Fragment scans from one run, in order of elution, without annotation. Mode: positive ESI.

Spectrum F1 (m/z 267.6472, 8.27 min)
86.104:21, 112.991:25, 118.922:25, 121.103:21, 125.004:31, 128.004:18, 136.932:24, 139.032:21, 154.942:21, 155.053:18, 160.997:19, 166.071:21, 178.913:26, 184.073:100, 184.888:18, 197.003:19, 198.967:18, 211.131:25, 212.151:27, 213.143:19, 240.086:20, 242.876:19

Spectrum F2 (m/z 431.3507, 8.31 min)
86.099:26, 121.106:8, 123.116:7, 125.000:16, 151.077:100, 152.077:14, 155.112:9, 159.048:7, 184.073:49, 185.082:9, 186.141:9, 257.008:8, 270.126:8, 276.979:9, 297.069:7, 326.172:8, 338.687:8, 361.684:8, 381.121:7, 421.702:8, 429.230:12, 429.707:8

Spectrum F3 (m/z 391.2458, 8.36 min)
139.011:3, 149.022:4, 151.010:4, 162.945:4, 184.075:10, 217.160:10, 239.242:4, 244.099:4, 259.005:4, 267.044:4, 281.041:4, 299.055:3, 336.693:5, 337.160:5, 354.672:4, 355.162:4, 355.293:3, 356.128:4, 388.223:4, 389.218:5, 389.357:7, 391.245:100

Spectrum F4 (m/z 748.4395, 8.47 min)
125.001:4, 166.063:3, 184.074:100, 185.076:4, 730.425:3, 731.433:2, 746.416:4, 748.440:14

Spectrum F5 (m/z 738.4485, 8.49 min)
86.097:2, 125.000:6, 184.074:100, 185.080:8, 496.339:3, 688.416:2, 718.426:4, 735.423:3, 736.436:10, 738.444:16

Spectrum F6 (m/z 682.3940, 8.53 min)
86.099:3, 124.999:6, 184.074:100, 185.078:12, 664.424:7, 665.429:3, 666.423:3, 679.424:2, 680.410:7, 682.395:31

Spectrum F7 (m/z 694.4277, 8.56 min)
125.000:8, 184.074:100, 185.076:5, 658.408:18, 659.407:7, 660.414:3, 692.412:21, 694.428:14

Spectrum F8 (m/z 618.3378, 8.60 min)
86.098:6, 125.000:9, 146.983:8, 184.073:100, 185.077:10, 227.926:5, 289.943:7, 309.951:5, 311.947:5, 331.952:5, 351.958:4, 393.970:8, 435.273:15, 436.275:4, 475.992:6, 477.992:4, 540.006:11, 558.013:4, 559.207:4, 559.260:12, 597.307:4, 618.346:57

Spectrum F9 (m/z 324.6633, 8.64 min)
104.107:12, 108.996:8, 152.987:25, 155.111:8, 163.017:8, 170.997:14, 174.003:8, 184.077:25, 185.077:12, 189.006:38, 207.019:42, 228.976:15, 233.076:8, 255.004:12, 268.152:18, 268.210:8, 268.235:9, 276.826:8, 277.156:100, 277.865:9, 286.156:21, 313.203:14

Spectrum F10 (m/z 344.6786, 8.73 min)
83.086:16, 86.095:16, 95.017:12, 109.069:13, 125.002:25, 125.098:18, 144.995:12, 163.016:20, 180.961:13, 184.073:21, 185.042:11, 193.016:29, 194.024:15, 211.030:84, 212.028:20, 219.050:14, 229.038:100, 230.044:13, 247.050:44, 277.152:15, 281.009:12, 337.675:16

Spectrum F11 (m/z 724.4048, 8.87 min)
86.098:2, 125.000:10, 184.074:100, 185.076:8, 186.082:2, 688.455:4, 721.439:4, 722.456:18, 724.403:16

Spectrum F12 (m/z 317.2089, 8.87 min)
86.097:17, 97.099:6, 109.104:4, 112.991:5, 124.998:20, 141.126:6, 153.002:5, 153.069:4, 155.005:45, 158.037:4, 163.014:6, 166.061:4, 173.013:64, 174.016:5, 184.074:9, 185.080:4, 191.024:100, 209.032:10, 283.266:5, 287.132:4, 295.178:4, 317.210:64

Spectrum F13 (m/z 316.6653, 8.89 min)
86.097:47, 93.072:6, 99.048:7, 104.108:6, 112.992:28, 121.091:9, 125.002:18, 137.961:6, 149.059:16, 155.001:81, 155.995:6, 163.018:23, 173.013:100, 181.022:10, 184.076:23, 191.024:72, 209.032:9, 259.098:6, 280.270:8, 294.113:9, 296.059:6, 311.015:6

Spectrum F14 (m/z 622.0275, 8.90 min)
125.001:4, 184.074:54, 185.085:2, 186.964:4, 227.924:2, 246.920:2, 248.987:2, 254.927:2, 267.942:2, 274.933:2, 287.944:2, 289.950:2, 290.932:2, 331.952:3, 351.959:5, 393.969:2, 413.975:3, 475.992:4, 540.007:6, 558.023:2, 613.346:2, 622.029:100

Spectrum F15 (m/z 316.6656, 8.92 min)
84.962:10, 86.099:23, 101.057:9, 104.105:9, 112.989:8, 117.057:13, 124.999:18, 136.993:13, 149.061:21, 152.961:8, 155.002:59, 164.023:11, 167.024:8, 172.972:9, 173.013:100, 175.021:9, 180.960:10, 184.989:8, 191.024:55, 198.053:10, 199.100:8, 240.121:9

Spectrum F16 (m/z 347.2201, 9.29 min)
95.017:4, 151.070:3, 169.124:2, 184.073:6, 187.114:4, 199.053:2, 205.035:2, 217.192:3, 233.120:3, 235.002:2, 237.081:4, 241.843:2, 242.282:1, 266.061:5, 278.132:2, 279.254:2, 291.175:3, 295.041:2, 299.676:3, 341.229:2, 343.993:3, 347.221:100

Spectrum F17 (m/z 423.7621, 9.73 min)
86.097:16, 125.001:10, 137.001:3, 163.017:11, 181.028:6, 181.053:3, 184.075:15, 211.066:15, 222.021:4, 229.075:11, 240.101:4, 247.088:12, 269.107:4, 331.212:4, 333.171:13, 351.183:17, 369.194:24, 370.201:9, 387.205:55, 388.210:11, 419.258:5, 423.763:100

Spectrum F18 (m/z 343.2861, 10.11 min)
83.089:7, 85.105:6, 87.100:6, 95.086:5, 98.982:5, 113.061:6, 115.076:7, 124.998:6, 134.111:6, 152.150:7, 161.094:8, 163.064:5, 166.068:7, 184.073:100, 208.218:10, 239.224:5, 250.254:8, 256.274:8, 264.269:68, 265.273:16, 301.143:6, 341.355:7

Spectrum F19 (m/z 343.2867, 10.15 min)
77.003:6, 86.105:11, 98.987:5, 99.118:6, 123.037:4, 125.063:5, 133.931:6, 139.109:5, 139.985:7, 143.103:6, 155.003:5, 165.099:11, 184.074:100, 229.071:5, 238.981:11, 264.270:56, 265.272:5, 306.911:5, 324.800:4, 325.206:6, 341.171:9, 341.252:6

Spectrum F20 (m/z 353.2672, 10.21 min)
77.006:4, 113.080:5, 125.000:10, 127.093:4, 131.091:5, 135.113:4, 147.082:7, 184.076:86, 257.271:5, 264.267:52, 265.272:14, 295.286:4, 313.292:5, 331.300:18, 332.309:7, 343.288:7, 343.785:11, 349.308:5, 350.761:6, 351.184:5, 351.232:6, 353.267:100

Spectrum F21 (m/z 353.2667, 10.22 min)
75.025:5, 83.087:3, 89.043:3, 95.089:7, 117.075:11, 125.002:7, 180.113:4, 184.075:78, 185.077:4, 203.149:4, 239.239:4, 247.246:5, 264.271:38, 265.271:9, 313.294:6, 323.270:4, 331.303:21, 332.303:4, 343.291:7, 349.306:5, 351.238:10, 353.266:100

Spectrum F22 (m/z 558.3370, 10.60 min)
83.086:2, 89.060:5, 95.086:1, 97.102:2, 125.001:1, 133.086:7, 135.120:2, 155.082:1, 177.113:7, 184.072:2, 221.138:3, 277.212:1, 309.281:36, 310.282:6, 321.112:2, 428.283:2, 478.329:1, 522.291:2, 547.351:2, 548.341:2, 555.866:2, 558.337:100

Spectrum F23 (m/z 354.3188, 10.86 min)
75.028:11, 77.007:15, 83.087:7, 85.050:8, 99.062:10, 101.041:6, 101.062:6, 107.053:12, 113.081:14, 117.075:11, 124.997:7, 147.085:19, 184.076:44, 257.231:6, 264.272:49, 265.276:10, 313.293:21, 314.291:8, 331.305:100, 332.304:29, 333.304:6, 349.313:6

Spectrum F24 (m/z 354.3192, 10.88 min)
75.028:8, 77.004:13, 78.006:8, 83.036:7, 95.015:12, 99.064:10, 113.078:17, 115.059:7, 123.081:9, 125.001:7, 131.088:22, 151.149:9, 163.118:7, 184.074:100, 264.269:47, 265.272:9, 313.293:35, 314.294:15, 331.304:75, 332.304:26, 350.395:8, 354.318:60

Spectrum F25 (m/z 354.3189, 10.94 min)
75.025:9, 77.004:8, 95.016:17, 97.104:9, 99.065:33, 111.067:9, 113.079:10, 117.075:11, 129.074:7, 145.105:14, 147.087:12, 184.074:58, 209.078:6, 258.126:6, 264.269:32, 265.275:6, 313.294:24, 314.292:8, 331.305:100, 332.303:23, 349.315:13, 354.323:31

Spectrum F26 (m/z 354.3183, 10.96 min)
77.004:16, 95.022:18, 99.063:28, 109.105:14, 113.079:23, 149.102:8, 153.094:8, 177.126:9, 184.074:61, 193.075:8, 230.137:10, 262.255:8, 264.269:26, 295.275:15, 296.276:10, 302.045:12, 313.290:19, 331.304:100, 332.307:21, 333.300:14, 349.312:22, 354.314:45

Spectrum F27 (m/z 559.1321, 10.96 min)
111.116:3, 125.001:5, 169.049:3, 191.039:3, 223.067:5, 224.067:5, 225.046:9, 226.048:4, 251.005:3, 281.049:4, 283.044:4, 287.000:5, 300.072:3, 357.066:6, 371.110:5, 372.094:5, 373.099:5, 411.044:3, 478.319:8, 492.538:4, 532.975:3, 559.134:100

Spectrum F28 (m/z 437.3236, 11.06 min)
86.095:2, 86.975:2, 87.100:2, 123.010:1, 155.000:1, 157.101:1, 165.004:2, 167.107:1, 168.974:1, 175.038:1, 182.160:1, 184.069:3, 185.082:2, 194.987:1, 207.104:1, 219.007:1, 263.123:1, 337.278:1, 372.668:1, 435.251:2, 435.319:2, 437.323:100

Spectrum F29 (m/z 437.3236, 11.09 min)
124.087:6, 133.102:6, 141.000:7, 163.091:7, 182.977:8, 185.075:6, 189.003:7, 211.074:6, 242.077:7, 251.099:7, 260.127:8, 269.104:9, 321.159:8, 350.182:6, 352.182:9, 369.158:10, 379.134:6, 415.264:13, 423.756:7, 434.744:8, 435.730:9, 437.326:100

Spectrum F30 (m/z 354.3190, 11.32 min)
75.024:9, 77.006:14, 79.006:7, 99.063:8, 101.044:15, 117.074:13, 125.082:10, 129.078:7, 147.087:11, 184.077:41, 239.239:8, 264.271:9, 266.279:9, 295.286:12, 312.272:7, 313.293:34, 331.304:100, 332.304:43, 343.902:8, 349.315:9, 350.319:14, 354.316:49

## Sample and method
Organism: Mus musculus
MS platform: maXis 4G
Preparation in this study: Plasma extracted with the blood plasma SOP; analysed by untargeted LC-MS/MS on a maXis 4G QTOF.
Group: germ-free mouse
Project: Nobel twin study blood plasma
Keywords: blood, serum, twins, NAFLD, Cirrhosis
